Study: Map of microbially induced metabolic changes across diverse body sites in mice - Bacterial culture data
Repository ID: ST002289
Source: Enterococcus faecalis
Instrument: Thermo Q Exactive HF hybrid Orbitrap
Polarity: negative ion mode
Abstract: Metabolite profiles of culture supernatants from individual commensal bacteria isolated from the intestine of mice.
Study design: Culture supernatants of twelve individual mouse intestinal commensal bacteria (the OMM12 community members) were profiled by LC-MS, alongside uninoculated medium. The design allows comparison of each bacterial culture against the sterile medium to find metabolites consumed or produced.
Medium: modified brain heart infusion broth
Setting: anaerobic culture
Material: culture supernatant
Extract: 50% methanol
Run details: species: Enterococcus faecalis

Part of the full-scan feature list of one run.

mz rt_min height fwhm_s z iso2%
299.135 8.33 1.8e4 3 - -
244.986 8.33 1.7e4 3 - -
317.019 8.33 1.7e4 7 - -
458.224 8.33 1.4e4 3 - -
405.205 8.33 1.3e4 3 - -
405.249 8.33 1.2e4 5 - -
98.939 8.35 4.5e4 6 - -
287.135 8.35 3.2e4 4 - -
213.048 8.35 2.8e4 3 - -
431.176 8.35 2.5e4 4 - -
202.082 8.35 2.3e4 2 - -
429.208 8.35 1.1e4 5 - -
272.124 8.35 1.1e4 5 - -
371.265 8.36 6.8e4 6 1 -
428.213 8.36 5.1e4 4 - -
604.245 8.36 4.6e4 3 - -
413.163 8.36 1.7e4 5 - -
423.234 8.36 1.3e4 5 - -
113.008 8.36 1.3e4 11 - -
126.880 8.37 8.6e4 5 - -
102.948 8.37 5.8e4 10 - -
128.878 8.37 5.5e4 5 - -
306.093 8.37 3.2e4 7 1 -
573.250 8.37 2.2e4 2 - -
299.918 8.37 1.3e4 13 - -
92.920 8.37 1.1e4 5 - -
131.082 8.38 1.1e5 3 - -
304.033 8.38 1.0e5 3 - -
252.145 8.38 8.4e4 3 - -
172.867 8.38 7.9e4 7 - -
180.899 8.38 7.3e4 3 - -
164.835 8.38 6.8e4 4 - -
503.160 8.38 4.1e4 3 1 -
136.909 8.38 3.9e4 5 - -
157.011 8.38 3.6e4 6 - -
258.915 8.38 3.1e4 17 - -
385.255 8.38 3.0e4 2 - -
188.932 8.38 2.8e4 14 - -
628.307 8.38 2.4e4 5 1 -
362.874 8.38 2.1e4 14 1 -
336.857 8.38 2.1e4 14 - -
613.264 8.38 2.0e4 3 - -
463.265 8.38 2.0e4 4 - -
182.896 8.38 1.7e4 7 - -
189.931 8.38 1.6e4 48 - -
187.006 8.38 1.6e4 13 - -
202.957 8.38 1.1e4 17 - -
138.906 8.38 1.1e4 8 - -
145.941 8.38 1.1e4 17 - -
131.046 8.40 9.7e4 4 - -
243.059 8.40 6.5e4 3 - -
232.093 8.40 4.8e4 2 - -
188.103 8.40 2.5e4 3 - -
145.098 8.40 2.3e4 5 - -
323.027 8.40 2.3e4 3 - -
335.132 8.40 2.0e4 3 - -
84.990 8.40 1.4e4 8 - -
288.119 8.40 1.3e4 5 - -
540.276 8.40 1.1e4 4 - -
617.310 8.41 1.1e5 5 1 5
566.748 8.41 3.2e4 3 2 -
660.309 8.41 2.8e4 4 1 -
346.054 8.41 2.5e4 5 - -
273.069 8.41 1.4e4 3 - -
201.957 8.42 1.1e5 16 - -
586.282 8.42 5.7e4 4 1 -
461.187 8.42 5.3e4 3 1 -
559.268 8.42 3.0e4 5 - -
429.197 8.42 2.4e4 4 - -
175.957 8.42 1.9e4 17 - -
389.221 8.42 1.9e4 3 - -
318.129 8.42 1.8e4 5 - -
391.233 8.42 1.5e4 3 - -
746.353 8.43 8.3e4 3 1 -
332.145 8.43 6.4e4 2 - -
630.306 8.43 4.7e4 5 - -
550.213 8.43 4.5e4 4 1 -
172.946 8.43 3.4e4 14 - -
276.119 8.43 2.9e4 6 - -
511.323 8.43 2.3e4 3 - -
171.006 8.43 2.2e4 3 - -
594.251 8.43 1.1e4 11 1 -
357.249 8.45 1.1e5 5 1 -
366.213 8.45 1.0e5 3 1 -
203.066 8.45 6.5e4 5 - -
403.182 8.45 5.9e4 4 1 -
210.087 8.45 4.5e4 3 - -
676.303 8.45 2.2e4 3 - -
301.129 8.45 1.9e4 3 - -
557.310 8.45 1.9e4 3 - -
549.165 8.46 9.9e4 3 1 -
260.087 8.46 7.0e4 2 - -
202.082 8.46 6.5e4 3 - -
432.184 8.46 5.3e4 2 - -
464.122 8.46 5.2e4 2 - -
365.195 8.46 3.8e4 2 - -
503.160 8.46 3.4e4 4 - -
435.234 8.46 3.2e4 4 - -
419.176 8.46 1.3e4 3 - -
115.944 8.46 1.2e4 15 - -
